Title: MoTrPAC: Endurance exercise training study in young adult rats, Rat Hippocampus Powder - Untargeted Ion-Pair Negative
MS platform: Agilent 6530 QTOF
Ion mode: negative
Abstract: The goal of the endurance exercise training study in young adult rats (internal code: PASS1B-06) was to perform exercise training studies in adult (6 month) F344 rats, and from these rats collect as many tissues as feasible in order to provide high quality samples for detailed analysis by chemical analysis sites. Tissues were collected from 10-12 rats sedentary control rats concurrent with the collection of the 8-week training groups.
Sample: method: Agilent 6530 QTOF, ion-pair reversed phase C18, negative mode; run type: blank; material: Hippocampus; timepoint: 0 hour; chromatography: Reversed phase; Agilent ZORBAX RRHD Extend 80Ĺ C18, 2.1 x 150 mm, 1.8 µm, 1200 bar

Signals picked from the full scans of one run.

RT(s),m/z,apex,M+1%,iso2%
123,534.918,2.4e3,-,-
124,398.982,4.2e3,-,-
124,592.937,3.1e3,-,-
124,614.982,2.2e3,-,-
125,980.018,1.5e5,21,4
125,1037.932,5.7e4,32,10
125,1051.948,1.1e4,-,-
125,480.985,6.6e3,-,-
125,982.992,6.3e3,-,-
125,558.967,4.6e3,29,-
125,1155.977,4.4e3,-,-
125,234.976,4.2e3,-,-
125,580.985,3.2e3,-,-
125,614.921,2.8e3,35,108
125,492.952,2.2e3,-,-
126,538.998,6.4e3,23,-
126,638.973,5.9e3,-,-
126,545.015,4.7e3,-,-
126,632.956,3.0e3,-,-
126,627.017,2.9e3,-,-
126,532.924,2.5e3,-,-
127,556.971,7.7e3,-,-
127,703.004,2.8e3,-,-
128,734.925,2.2e3,-,-
129,574.951,3.3e3,-,-
129,796.961,2.9e3,-,-
129,696.923,2.4e3,-,-
130,714.959,3.4e3,-,-
130,141.017,3.0e3,-,-
130,550.888,2.4e3,-,-
134,814.935,2.5e3,35,-
138,658.943,3.2e3,-,-
138,732.932,2.6e3,35,-
142,716.953,2.2e3,-,-
143,576.940,2.8e3,-,-
143,732.924,2.2e3,-,-
148,656.952,3.2e3,-,-
149,552.885,2.2e3,-,-
153,498.983,3.7e3,-,-
157,130.944,2.6e3,-,-
169,422.997,3.0e3,-,-
270,141.017,3.0e3,-,-
273,374.992,2.2e3,-,-
276,429.949,2.1e3,-,-
277,511.952,2.3e3,-,-
298,159.940,2.3e3,-,-
305,529.924,2.8e3,-,-
337,365.918,2.3e3,-,-
346,291.989,3.1e3,-,-
350,102.976,2.5e3,-,-
351,980.016,2.0e5,22,4
351,1051.945,2.0e4,37,11
351,1037.929,1.3e4,33,-
351,955.972,1.1e4,-,-
351,966.000,7.5e3,-,-
351,1079.942,6.1e3,43,-
351,957.970,4.2e3,-,-
351,1122.959,3.0e3,-,-
351,1155.977,2.9e3,-,-
351,141.017,2.3e3,-,-
352,158.939,1.4e4,-,-
352,236.972,3.0e3,-,-
352,454.064,2.6e3,-,-
353,310.202,8.9e3,24,-
353,422.931,2.4e3,-,-
356,362.291,2.2e3,-,-
358,131.928,3.8e3,-,-
358,147.899,2.2e3,-,-
359,116.929,4.7e4,-,-
359,346.296,1.8e4,23,-
359,130.944,1.6e4,-,-
359,59.014,1.5e4,-,-
359,368.154,6.4e3,39,-
359,462.126,5.7e3,50,-
359,234.976,5.6e3,-,-
359,117.929,5.2e3,-,-
359,99.926,4.9e3,-,-
359,100.934,4.2e3,-,-
359,131.943,3.0e3,-,-
359,134.895,2.2e3,-,-
360,476.142,7.3e3,31,12
360,118.926,4.0e3,-,-
360,490.157,2.5e3,-,-
360,500.105,2.3e3,-,-
361,132.924,4.1e3,-,-
362,611.145,6.6e3,33,-
363,633.127,2.6e3,42,20
368,955.971,2.4e3,-,-
371,283.265,2.4e3,-,-
379,576.936,2.3e3,-,-
380,316.979,2.4e3,-,-
381,216.854,2.9e3,-,-
381,456.995,2.8e3,-,-
382,498.983,7.9e3,-,-
384,115.921,3.0e3,-,-
384,374.992,2.8e3,-,-
384,616.932,2.4e3,-,-
384,562.980,2.3e3,-,-
385,400.978,2.8e3,-,-
386,558.951,2.2e3,-,-
387,474.967,2.9e3,-,-
387,640.947,2.8e3,-,-
388,217.003,8.1e3,-,-
388,416.980,3.7e3,-,-
388,434.951,3.3e3,-,-
389,722.948,2.5e3,-,-
390,440.969,3.9e3,-,-
394,576.939,2.3e3,-,-
396,540.971,4.0e3,-,-
398,580.986,5.5e3,-,-
398,598.958,4.6e3,-,-
398,255.233,2.7e3,-,-
401,141.017,5.2e3,-,-
401,600.952,2.7e3,-,-
402,176.988,2.2e3,-,-
403,664.962,2.9e3,-,-
403,464.988,2.6e3,28,-
403,616.920,2.5e3,-,-
403,442.967,2.2e3,-,-
404,480.984,7.0e3,-,-
404,340.994,6.2e3,-,-
405,422.997,1.4e4,-,-
405,505.000,1.3e4,-,-
405,387.026,5.4e3,-,-
405,522.972,5.0e3,30,50
405,299.006,4.7e3,-,-
405,518.951,2.9e3,-,-
405,429.014,2.6e3,-,-
405,582.959,2.4e3,-,-
405,576.931,2.2e3,-,-
406,700.926,2.6e3,-,-
408,516.955,5.5e3,-,-
409,587.003,7.4e3,-,-
409,686.975,2.2e3,-,-
410,680.961,3.0e3,29,-
412,398.981,4.6e3,-,-
412,628.991,3.9e3,-,-
412,546.989,3.9e3,-,-
412,305.023,2.9e3,-,-
419,381.009,7.6e3,-,-
421,622.973,3.9e3,-,-
425,347.011,2.7e3,-,-
428,606.971,2.2e3,-,-
429,618.917,2.2e3,40,-
430,558.955,2.3e3,-,-
431,562.985,3.4e3,-,-
435,482.981,3.5e3,-,-
436,556.969,3.1e3,-,-
441,593.020,2.3e3,-,-
443,704.974,2.4e3,-,-
444,545.013,3.1e3,-,-
447,604.974,3.9e3,-,-
447,511.017,3.7e3,-,-
447,669.005,3.5e3,-,-
447,558.956,2.2e3,-,-
449,710.994,2.5e3,-,-
452,463.012,7.5e3,-,-
452,472.145,2.4e3,-,-
453,469.029,5.1e3,-,-
454,372.170,2.4e3,-,-
455,214.181,3.6e3,-,-
455,390.143,2.2e3,-,-
456,578.164,2.2e3,-,-
459,662.988,3.4e3,-,-
460,143.991,2.7e3,-,-
460,378.187,2.7e3,-,-
461,296.184,3.7e3,-,-
463,536.176,2.8e3,34,-
464,460.190,2.3e3,-,-
465,454.173,3.5e3,-,-
468,146.966,1.3e4,-,-
469,507.975,2.6e3,-,-
513,116.928,2.5e3,-,-
514,130.944,4.4e3,-,-
555,982.992,3.0e5,20,4
555,980.017,1.8e5,23,6
555,1051.946,1.0e4,35,-
555,1062.018,3.4e3,-,-
555,996.009,3.1e3,-,-
555,955.970,2.7e3,-,-
587,59.015,3.6e3,-,-
587,119.036,2.1e3,-,-
588,61.989,1.3e4,-,-
588,369.276,3.2e3,-,-
634,571.854,3.8e3,-,-
634,741.809,3.5e3,-,-
635,996.742,2.9e3,-,-
636,401.899,3.1e3,-,-
636,486.876,2.9e3,-,-
637,826.786,4.2e3,-,-
637,1166.696,2.2e3,-,-
640,656.831,4.1e3,-,-
640,911.764,3.1e3,-,-
640,316.921,2.9e3,-,-
640,1081.718,2.8e3,-,-
672,178.977,4.9e3,-,-
672,194.989,3.6e3,-,-
672,131.945,2.9e3,-,-
672,443.182,2.7e3,-,-
672,377.190,2.4e3,-,-
